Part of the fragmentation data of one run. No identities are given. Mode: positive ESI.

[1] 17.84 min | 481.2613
423.216 / 22
481.263 / 100

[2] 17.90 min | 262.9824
104.994 / 25
132.134 / 17
132.141 / 25
164.923 / 21
262.981 / 100

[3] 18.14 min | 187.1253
88.023 / 9
88.030 / 14
128.088 / 9
128.949 / 9
145.099 / 14
169.965 / 14
187.123 / 77
187.127 / 100

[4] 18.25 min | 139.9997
54.988 / 5
58.067 / 5
97.080 / 5
98.074 / 5
98.971 / 41
98.975 / 100
98.978 / 35
99.001 / 5
99.009 / 5
99.092 / 5
140.002 / 29

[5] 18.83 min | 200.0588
98.974 / 67
98.978 / 61
139.998 / 45
140.001 / 100
158.995 / 28
159.030 / 33
159.034 / 39
200.060 / 22

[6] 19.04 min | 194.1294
58.073 / 20
60.055 / 20
86.064 / 20
107.053 / 20
118.098 / 20
131.002 / 20
135.036 / 39
135.059 / 20
136.084 / 20
149.054 / 20
149.930 / 20
152.071 / 20
152.114 / 20
158.018 / 20
175.976 / 20
194.128 / 100

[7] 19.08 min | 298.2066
136.119 / 28
149.133 / 28
168.143 / 28
248.239 / 28
248.246 / 44
256.956 / 58
256.965 / 72
265.238 / 14
266.247 / 28
266.256 / 100
266.266 / 44
280.915 / 14
281.194 / 14

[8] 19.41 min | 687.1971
624.882 / 13
624.924 / 13
646.792 / 6
652.904 / 6
656.331 / 6
656.461 / 6
656.845 / 6
664.861 / 6
665.236 / 6
665.309 / 6
665.688 / 6
665.765 / 6
665.838 / 6
687.195 / 100

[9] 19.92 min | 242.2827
200.974 / 20
242.282 / 100

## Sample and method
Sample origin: Homo sapiens
Preparation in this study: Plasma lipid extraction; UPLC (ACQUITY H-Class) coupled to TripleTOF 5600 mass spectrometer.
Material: plasma
Project: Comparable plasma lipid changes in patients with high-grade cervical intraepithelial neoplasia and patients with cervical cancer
